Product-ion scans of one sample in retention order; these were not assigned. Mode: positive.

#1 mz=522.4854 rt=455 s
504.4761 [4] 280.2512 [18] 266.2334 [4] 263.2420 [23]
262.2389 [100] 250.2376 [7] 249.2247 [7] 248.2225 [31]
242.2318 [4] 236.2214 [4]

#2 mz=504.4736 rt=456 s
502.4164 [8] 502.3667 [8] 280.2499 [16] 263.2427 [24]
262.2374 [100] 250.2381 [7] 249.2252 [11] 248.2223 [37]
118.0584 [9] 105.0411 [22]

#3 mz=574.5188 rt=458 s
556.5041 [4] 376.3122 [3] 295.2703 [3] 294.2666 [12]
277.2586 [21] 276.2552 [100] 263.2233 [4] 259.2278 [5]
133.0765 [3] 108.0530 [4]

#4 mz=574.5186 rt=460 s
571.4667 [8] 556.5070 [8] 317.1956 [7] 295.2710 [8]
294.2695 [15] 277.2592 [25] 276.2552 [100] 259.2278 [7]
161.1100 [9] 135.0928 [8]

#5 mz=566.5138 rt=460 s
530.4928 [6] 368.3075 [5] 350.2969 [4] 294.2679 [10]
277.2592 [26] 276.2556 [100] 272.2441 [16] 259.2277 [14]
133.0766 [4] 96.0513 [5]

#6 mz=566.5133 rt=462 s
338.2914 [6] 295.2694 [8] 294.2660 [14] 282.2670 [11]
277.2581 [20] 276.2556 [100] 272.2435 [17] 259.2266 [12]
247.2315 [5] 97.0707 [5]

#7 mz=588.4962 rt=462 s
588.4964 [100] 586.4893 [7] 568.5196 [5] 527.4489 [5]
489.3544 [4] 295.1345 [8] 224.0856 [5] 165.0284 [6]
161.1122 [4] 124.0163 [5]

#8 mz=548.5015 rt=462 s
546.4831 [43] 546.3926 [47] 545.3997 [39] 276.2534 [100]
210.0710 [30] 197.0611 [37] 181.0667 [30] 119.0614 [28]
118.0596 [26] 109.0734 [24]

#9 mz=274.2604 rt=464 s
274.2607 [100] 257.2512 [7] 256.2482 [15] 230.1211 [5]
203.0658 [7] 172.0807 [5] 106.0575 [6] 105.0426 [8]
102.0626 [5] 88.0448 [19]

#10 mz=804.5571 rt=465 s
804.5557 [100] 746.4871 [26] 745.4825 [70] 622.4853 [30]
621.4847 [96] 600.5044 [13] 599.5035 [34] 146.9583 [85]
132.0765 [22] 86.0659 [19]

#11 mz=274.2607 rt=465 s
274.2599 [100] 272.2260 [8] 257.2481 [4] 256.2492 [14]
230.2310 [3] 191.0679 [5] 106.0591 [5] 102.0627 [3]
91.0246 [4] 88.0455 [7]

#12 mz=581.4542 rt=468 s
581.4494 [22] 579.5140 [26] 579.3391 [8] 578.5079 [63]
303.2182 [35] 302.2044 [24] 301.2013 [100] 281.2827 [8]
262.2385 [21] 105.0406 [7]

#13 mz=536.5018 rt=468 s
534.4848 [20] 518.4907 [3] 282.2652 [6] 280.2530 [15]
265.2571 [4] 264.2544 [17] 263.2420 [19] 262.2390 [100]
256.2464 [5] 250.2364 [7]

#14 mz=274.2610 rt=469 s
274.2602 [100] 272.2213 [7] 256.2496 [14] 254.2321 [5]
233.1189 [5] 230.2313 [7] 230.1236 [8] 106.0598 [8]
102.0633 [7] 88.0456 [9]

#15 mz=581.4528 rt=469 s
581.4528 [15] 578.5198 [4] 578.4030 [3] 304.2225 [5]
303.2164 [34] 302.2063 [18] 301.2019 [100] 280.2518 [6]
263.2384 [6] 262.2402 [20]

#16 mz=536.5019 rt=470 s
534.4792 [3] 518.4885 [3] 282.2668 [2] 281.2530 [3]
280.2505 [15] 264.2473 [2] 263.2415 [16] 262.2388 [100]
256.2480 [3] 250.2377 [7]

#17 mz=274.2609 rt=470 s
274.2596 [100] 272.2286 [5] 256.2472 [21] 205.0530 [5]
203.9886 [3] 173.0779 [4] 172.0784 [9] 155.0622 [3]
106.0574 [10] 88.0450 [10]

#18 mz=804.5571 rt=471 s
804.5580 [91] 746.4872 [35] 745.4816 [61] 622.4911 [44]
621.4837 [100] 599.5049 [31] 575.5003 [12] 146.9581 [92]
132.0763 [16] 86.0645 [11]

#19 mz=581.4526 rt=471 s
581.4469 [18] 579.3052 [6] 578.5863 [4] 303.2158 [32]
302.2099 [10] 301.2014 [100] 283.2789 [6] 282.2661 [16]
262.2385 [11] 250.2402 [5]

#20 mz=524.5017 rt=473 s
522.5931 [7] 506.4846 [3] 282.2649 [15] 268.2479 [6]
265.2576 [20] 264.2548 [100] 252.2528 [14] 251.2385 [10]
250.2382 [62] 238.2369 [10]

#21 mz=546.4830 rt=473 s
546.4818 [100] 544.4908 [3] 487.3775 [4] 321.1212 [3]
255.1076 [4] 181.0663 [3] 169.0322 [3] 131.0895 [3]
123.0164 [3] 105.0422 [5]

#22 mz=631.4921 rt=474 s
631.4936 [100] 629.5513 [13] 629.4985 [7] 629.4414 [3]
629.3966 [3] 629.0980 [4] 628.7519 [3] 375.2455 [3]
319.2103 [7] 277.2006 [3]

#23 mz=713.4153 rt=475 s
713.4147 [100] 619.4692 [10] 613.4764 [5] 597.4866 [6]
575.5025 [10] 461.1994 [29] 434.1716 [5] 433.1656 [17]
142.9253 [6] 124.9112 [8]

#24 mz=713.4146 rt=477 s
713.4153 [100] 619.4716 [13] 600.5098 [14] 599.5045 [47]
597.4897 [11] 575.5047 [11] 462.2015 [10] 461.2004 [35]
433.1665 [17] 263.2228 [13]

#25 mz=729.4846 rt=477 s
727.4313 [60] 685.4368 [16] 585.4901 [16] 575.5012 [28]
574.4898 [15] 573.4858 [49] 572.4754 [41] 571.4696 [100]
461.2017 [17] 447.1839 [14]

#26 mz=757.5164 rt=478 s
601.5102 [12] 600.5072 [47] 599.5036 [100] 597.4892 [5]
337.2624 [10] 264.2263 [4] 263.2232 [14] 245.2113 [4]
184.0534 [6] 154.9869 [5]

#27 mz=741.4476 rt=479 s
741.4478 [100] 739.4341 [4] 600.5095 [3] 599.4978 [5]
586.4923 [6] 585.4872 [17] 462.2027 [10] 461.2004 [37]
142.9246 [6] 124.9112 [4]

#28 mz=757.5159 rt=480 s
601.5128 [11] 600.5059 [45] 599.5027 [100] 597.4869 [5]
337.2638 [10] 263.2217 [15] 245.2118 [4] 184.0527 [5]
154.9879 [5] 95.0553 [4]

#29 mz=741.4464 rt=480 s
741.4454 [100] 739.4330 [4] 623.5020 [3] 599.5055 [8]
586.4943 [8] 585.4872 [20] 462.2035 [10] 461.1999 [40]
142.9231 [5] 124.9116 [4]

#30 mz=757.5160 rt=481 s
601.5102 [12] 600.5053 [48] 599.5022 [100] 337.2643 [10]
263.2223 [14] 245.2098 [4] 154.9873 [4] 109.0737 [3]
95.0562 [4] 81.0384 [3]

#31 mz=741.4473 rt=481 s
741.4470 [100] 739.4334 [3] 600.5088 [5] 599.5045 [9]
586.4865 [7] 585.4861 [20] 462.2002 [10] 461.2007 [41]
142.9240 [7] 124.9120 [5]

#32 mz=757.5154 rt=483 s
601.5095 [10] 600.5056 [44] 599.5026 [100] 337.2650 [9]
263.2227 [13] 245.2118 [4] 154.9875 [3] 123.0907 [3]
109.0727 [3] 95.0561 [3]

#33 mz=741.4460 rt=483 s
741.4465 [100] 600.5057 [5] 599.5018 [11] 586.4930 [7]
585.4859 [21] 462.2032 [10] 461.1999 [38] 337.2672 [3]
142.9247 [6] 124.9113 [6]

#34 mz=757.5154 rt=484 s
601.5099 [10] 600.5052 [47] 599.5018 [100] 337.2630 [9]
264.2256 [4] 263.2226 [13] 245.2105 [4] 154.9875 [4]
123.0903 [3] 95.0560 [4]

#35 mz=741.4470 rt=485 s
741.4449 [100] 600.5026 [6] 599.5020 [15] 586.4894 [6]
585.4852 [20] 462.2007 [8] 461.1981 [37] 263.2227 [3]
142.9239 [5] 124.9106 [5]

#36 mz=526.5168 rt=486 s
509.5098 [34] 508.5053 [100] 490.4938 [9] 285.2856 [10]
284.2821 [53] 270.2657 [34] 266.2695 [33] 256.2486 [15]
252.2528 [19] 242.2322 [35]

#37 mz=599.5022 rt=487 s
599.5022 [100] 264.2544 [13] 263.2230 [26] 137.1083 [14]
135.0925 [14] 121.0746 [10] 109.0721 [15] 95.0570 [23]
93.0419 [11] 81.0377 [13]

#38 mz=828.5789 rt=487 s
601.5092 [5] 600.5063 [18] 599.5032 [55] 337.2661 [3]
263.2218 [4] 137.1072 [3] 133.0810 [6] 132.0767 [100]
130.0606 [3] 86.0658 [17]

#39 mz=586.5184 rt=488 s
583.4989 [4] 325.2809 [7] 324.2784 [24] 307.2696 [27]
306.2681 [100] 283.2718 [5] 282.2664 [3] 264.2540 [8]
263.2220 [4] 123.0557 [3]

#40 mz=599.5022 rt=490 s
599.5019 [100] 264.2604 [13] 263.2222 [19] 245.2116 [11]
123.0907 [16] 122.0722 [10] 119.0593 [9] 109.0723 [12]
95.0547 [20] 81.0379 [15]

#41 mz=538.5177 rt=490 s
520.5060 [2] 283.2686 [5] 282.2658 [21] 265.2581 [16]
264.2546 [100] 256.2493 [3] 252.2527 [11]

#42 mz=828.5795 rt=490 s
601.5092 [6] 600.5065 [23] 599.5018 [43] 337.2610 [5]
263.2238 [4] 245.2119 [2] 133.0813 [6] 132.0763 [100]
130.0633 [3] 86.0656 [19]

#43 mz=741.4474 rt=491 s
741.4476 [100] 600.5052 [5] 599.5035 [12] 585.4864 [3]
462.2051 [8] 461.2000 [41] 337.2662 [2] 263.2234 [3]
142.9238 [6] 124.9110 [7]

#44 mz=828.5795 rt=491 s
779.4028 [2] 601.5118 [3] 600.5032 [26] 599.5029 [51]
337.2604 [4] 263.2218 [4] 133.0812 [7] 132.0770 [100]
118.0588 [2] 86.0659 [16]

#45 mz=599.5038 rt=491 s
599.5010 [100] 263.2214 [31] 245.2130 [15] 137.1105 [10]
135.0886 [11] 123.0904 [15] 109.0736 [21] 95.0549 [39]
93.0414 [16] 81.0399 [11]

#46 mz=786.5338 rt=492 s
783.5782 [7] 601.5098 [12] 600.5056 [45] 599.5018 [100]
337.2630 [18] 263.2212 [12] 185.0571 [16] 184.0539 [90]
124.0601 [6] 90.0248 [6]

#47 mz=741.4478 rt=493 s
741.4474 [100] 600.5096 [5] 599.5016 [16] 585.4854 [4]
462.2051 [9] 461.1999 [40] 337.2626 [2] 263.2223 [2]
142.9241 [4] 124.9111 [5]

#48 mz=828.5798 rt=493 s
601.5129 [4] 600.5103 [23] 599.5035 [57] 337.2618 [6]
263.2228 [4] 161.1110 [2] 137.1082 [2] 133.0795 [4]
132.0766 [100] 86.0653 [22]

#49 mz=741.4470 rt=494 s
741.4449 [100] 601.5104 [2] 600.5093 [6] 599.5019 [17]
462.2025 [9] 461.1990 [39] 337.2621 [2] 142.9245 [3]
124.9108 [4] 105.0409 [2]

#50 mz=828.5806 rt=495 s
601.5120 [8] 600.5054 [18] 599.5003 [48] 337.2639 [6]
263.2266 [4] 133.0799 [7] 132.0765 [100] 130.0598 [5]
109.0724 [4] 86.0656 [19]

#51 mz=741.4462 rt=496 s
741.4485 [100] 600.5068 [10] 599.5015 [19] 585.4847 [6]
462.2034 [9] 461.1988 [36] 337.2630 [3] 142.9244 [8]
122.0670 [4] 105.0411 [5]

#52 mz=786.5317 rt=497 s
783.5798 [7] 601.5128 [11] 600.5066 [39] 599.5021 [79]
337.2622 [11] 263.2222 [13] 185.0565 [17] 184.0532 [100]
124.0590 [7] 90.0242 [7]

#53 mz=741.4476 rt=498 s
741.4478 [100] 639.4990 [2] 600.5057 [4] 599.5026 [8]
463.2092 [2] 462.2043 [9] 461.2007 [39] 142.9236 [4]
124.9112 [5] 122.0706 [1]

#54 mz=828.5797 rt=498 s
828.5910 [4] 600.5013 [18] 599.5034 [53] 548.3339 [10]
337.2611 [4] 263.2247 [4] 225.0860 [11] 133.0812 [6]
132.0766 [100] 86.0654 [17]

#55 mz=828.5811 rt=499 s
601.5092 [5] 600.5089 [30] 599.5022 [59] 549.3298 [7]
548.3357 [13] 337.2636 [7] 263.2222 [9] 133.0791 [8]
132.0769 [100] 86.0654 [26]

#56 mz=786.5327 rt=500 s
783.5800 [7] 601.5103 [9] 600.5068 [35] 599.5043 [88]
337.2654 [13] 263.2216 [13] 185.0563 [12] 184.0536 [100]
154.9883 [4] 124.0617 [8]

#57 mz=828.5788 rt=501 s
601.5084 [6] 600.5024 [21] 599.5054 [49] 549.3289 [7]
548.3303 [16] 337.2658 [8] 133.0799 [6] 132.0766 [100]
130.0620 [6] 86.0659 [22]

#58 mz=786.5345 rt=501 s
783.5810 [12] 601.5091 [9] 600.5045 [36] 599.5018 [100]
337.2665 [6] 263.2229 [8] 245.2114 [4] 185.0564 [10]
184.0533 [88] 124.0604 [9]

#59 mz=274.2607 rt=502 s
274.2595 [100] 256.2477 [23] 254.2297 [8] 230.2314 [5]
203.0673 [4] 172.0779 [8] 106.0578 [9] 105.0409 [5]
88.0439 [12] 70.0306 [5]

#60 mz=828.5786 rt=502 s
741.4471 [3] 601.5073 [9] 600.5086 [18] 599.5040 [56]
548.3297 [5] 264.2279 [4] 263.2215 [5] 133.0811 [6]
132.0766 [100] 86.0660 [19]

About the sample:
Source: Agaricus semotus
Instrument: impact HD
Setting: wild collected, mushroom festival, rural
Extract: methanol
Material: mushroom fruiting body tissue
Data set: Mount Pisgah Mushrooms 2019 Samples
MassIVE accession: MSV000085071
